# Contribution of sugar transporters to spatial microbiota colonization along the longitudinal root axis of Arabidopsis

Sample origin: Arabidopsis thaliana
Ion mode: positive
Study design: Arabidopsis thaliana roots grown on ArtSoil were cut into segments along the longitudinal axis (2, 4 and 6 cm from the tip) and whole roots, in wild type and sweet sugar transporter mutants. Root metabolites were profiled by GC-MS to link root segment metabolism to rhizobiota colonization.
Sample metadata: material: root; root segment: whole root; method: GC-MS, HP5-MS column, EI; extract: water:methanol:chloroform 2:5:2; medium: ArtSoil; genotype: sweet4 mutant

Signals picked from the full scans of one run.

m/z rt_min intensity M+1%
175.0 5.41 6.2e3 -
189.0 5.41 5.2e3 23
262.1 5.41 5.1e3 -
160.0 5.41 2.2e4 13
126.0 5.45 2.0e4 -
216.0 5.45 1.6e4 14
93.0 5.45 1.0e4 10
61.0 5.45 7.6e3 -
99.0 5.46 4.9e3 -
89.0 5.47 7.8e3 -
132.1 5.47 2.5e4 -
144.0 5.47 5.8e3 -
146.1 5.47 6.4e3 -
70.1 5.51 1.6e4 -
84.1 5.51 1.2e4 -
142.1 5.51 1.0e4 -
99.1 5.51 8.6e3 -
98.1 5.51 7.8e3 -
112.1 5.51 3.6e3 -
170.0 5.52 8.1e3 -
111.0 5.52 4.4e3 -
125.0 5.52 4.2e3 -
235.0 5.52 3.8e3 -
117.0 5.54 1.5e4 -
89.0 5.55 6.6e3 -
128.0 5.57 8.4e3 -
207.0 5.57 1.0e4 23
144.0 5.61 7.5e3 18
116.0 5.61 4.9e3 -
281.1 5.63 1.6e4 32
129.0 5.63 2.9e3 -
157.1 5.63 2.8e3 -
83.0 5.66 3.1e3 -
85.1 5.66 1.9e4 -
84.1 5.66 9.0e3 -
98.1 5.66 5.5e3 -
99.1 5.66 2.7e3 -
104.1 5.67 1.6e4 -
89.0 5.67 1.5e4 -
119.1 5.67 1.0e4 -
204.0 5.67 2.7e3 -
81.0 5.70 4.8e3 -
84.1 5.72 6.2e3 -
85.1 5.72 1.3e4 -
146.1 5.74 5.1e3 -
70.1 5.75 1.8e4 -
113.1 5.75 1.3e4 14
112.1 5.75 8.4e3 -
218.1 5.76 3.9e3 -
129.0 5.76 7.1e3 -
98.1 5.79 4.6e3 -
87.0 5.79 4.1e3 -
99.1 5.80 5.5e3 -
98.0 5.83 4.3e3 -
251.0 5.83 3.9e3 -
150.0 5.85 3.3e3 -
175.1 5.86 1.5e4 16
160.0 5.86 4.5e3 13
219.1 5.87 2.9e3 27
146.1 5.88 4.3e3 -
122.0 5.94 1.4e4 13
136.0 5.94 9.7e3 -
97.0 5.94 5.5e3 -
137.0 5.94 3.6e3 -
83.0 5.94 3.0e3 -
96.0 5.94 2.9e3 -
92.0 5.94 2.8e3 -
93.0 5.94 2.8e3 -
112.0 5.94 5.2e3 -
181.1 5.95 9.3e3 13
140.0 5.95 2.7e3 -
191.0 5.96 8.8e3 19
193.0 5.96 3.1e3 19
279.0 5.97 5.6e3 31
154.0 5.98 5.4e3 -
155.0 5.99 5.1e3 -
113.1 5.99 5.0e3 -
115.0 5.99 4.4e3 -
97.0 5.99 3.7e3 -
171.1 5.99 3.6e3 -
146.1 6.02 4.1e3 -
89.0 6.08 3.2e3 -
174.0 6.08 1.3e4 16
228.0 6.09 6.1e3 15
128.1 6.10 4.8e3 -
97.1 6.11 4.7e3 -
98.1 6.12 4.8e3 -
151.1 6.13 7.7e3 18
84.1 6.13 1.5e4 -
99.1 6.13 7.2e3 -
70.1 6.14 1.6e4 -
113.1 6.14 1.2e4 14
83.1 6.14 3.6e3 -
174.1 6.15 8.6e3 22
112.1 6.16 5.4e3 -
191.0 6.16 1.4e4 22
279.0 6.16 8.2e3 30
189.0 6.16 5.0e3 -
193.0 6.16 4.8e3 22
247.0 6.16 4.0e3 -
263.0 6.16 3.1e3 -
265.0 6.16 2.8e3 27
176.9 6.16 2.7e3 -
146.1 6.17 3.7e3 -
186.0 6.17 3.2e3 -
104.0 6.17 3.1e3 -
187.1 6.18 4.4e3 20
71.1 6.20 2.1e4 -
85.1 6.20 1.7e4 -
84.1 6.20 5.7e3 -
113.1 6.20 5.0e3 -
99.1 6.20 3.0e3 -
88.9 6.21 2.9e3 -
87.0 6.21 4.6e3 -
66.0 6.22 2.7e4 -
133.0 6.22 2.4e4 -
88.0 6.22 1.8e4 -
101.0 6.22 7.6e3 -
102.0 6.22 6.2e3 -
129.0 6.22 5.6e3 -
115.0 6.22 4.2e3 -
61.0 6.22 3.7e3 -
203.0 6.22 3.6e3 -
175.0 6.22 3.5e3 -
285.0 6.27 4.2e3 22
174.0 6.27 7.9e3 -
146.1 6.27 4.2e3 -
221.0 6.29 3.8e3 -
129.1 6.31 2.9e3 -
117.0 6.31 9.9e3 -
173.1 6.31 2.2e4 15
146.1 6.31 3.5e3 -
105.0 6.35 4.3e3 -
177.0 6.37 1.5e4 17
205.1 6.37 1.3e4 19
133.0 6.37 9.2e3 -
161.1 6.37 5.8e3 19
66.9 6.37 2.8e3 -
207.0 6.38 1.9e4 24
281.0 6.38 7.0e3 26
237.0 6.38 5.3e3 -
193.0 6.38 5.2e3 24
191.0 6.38 3.2e3 -
173.1 6.44 4.0e3 22
129.0 6.45 5.1e3 -
146.0 6.45 3.8e3 -
145.0 6.45 6.2e3 -
160.1 6.45 5.9e3 15
83.1 6.45 3.4e3 -
201.1 6.46 1.0e4 16
117.0 6.46 5.3e3 -
98.1 6.46 3.9e3 -
144.0 6.46 3.1e3 -
146.1 6.50 1.2e4 -
174.1 6.50 7.5e3 16
156.0 6.50 7.1e3 -
128.0 6.50 4.2e3 -
154.0 6.50 5.3e3 18
170.0 6.52 5.1e3 16
217.0 6.52 8.9e3 22
146.1 6.56 3.1e3 -
155.0 6.57 2.9e3 -
154.0 6.57 1.4e4 -
187.1 6.62 5.5e3 -
83.1 6.62 1.5e4 -
117.0 6.62 1.1e4 -
145.0 6.62 1.0e4 -
159.1 6.62 9.4e3 -
129.0 6.62 7.7e3 -
115.0 6.62 6.3e3 -
143.0 6.62 6.1e3 -
111.1 6.62 4.5e3 -
160.0 6.62 4.4e3 -
109.1 6.62 4.3e3 -
173.0 6.62 3.7e3 22
67.0 6.62 2.9e3 -
146.1 6.62 4.0e3 -
113.1 6.63 1.4e4 12
99.1 6.63 3.8e3 -
112.1 6.63 3.2e3 -
85.1 6.63 1.8e4 -
70.1 6.63 1.1e4 -
84.1 6.63 9.0e3 -
136.0 6.65 2.2e4 9
89.0 6.67 3.3e3 -
152.0 6.67 2.7e3 -
103.0 6.68 2.8e4 15
244.0 6.68 1.0e4 20
151.0 6.68 5.8e3 -
112.1 6.68 2.7e3 -
190.1 6.69 1.2e4 -
100.0 6.69 7.0e3 -
218.1 6.69 6.4e3 -
191.0 6.69 4.0e3 -
128.0 6.69 3.6e3 -
94.0 6.69 3.6e3 -
101.1 6.69 2.9e3 -
101.8 6.69 2.8e3 -
71.1 6.69 1.2e4 -
85.1 6.69 7.1e3 -
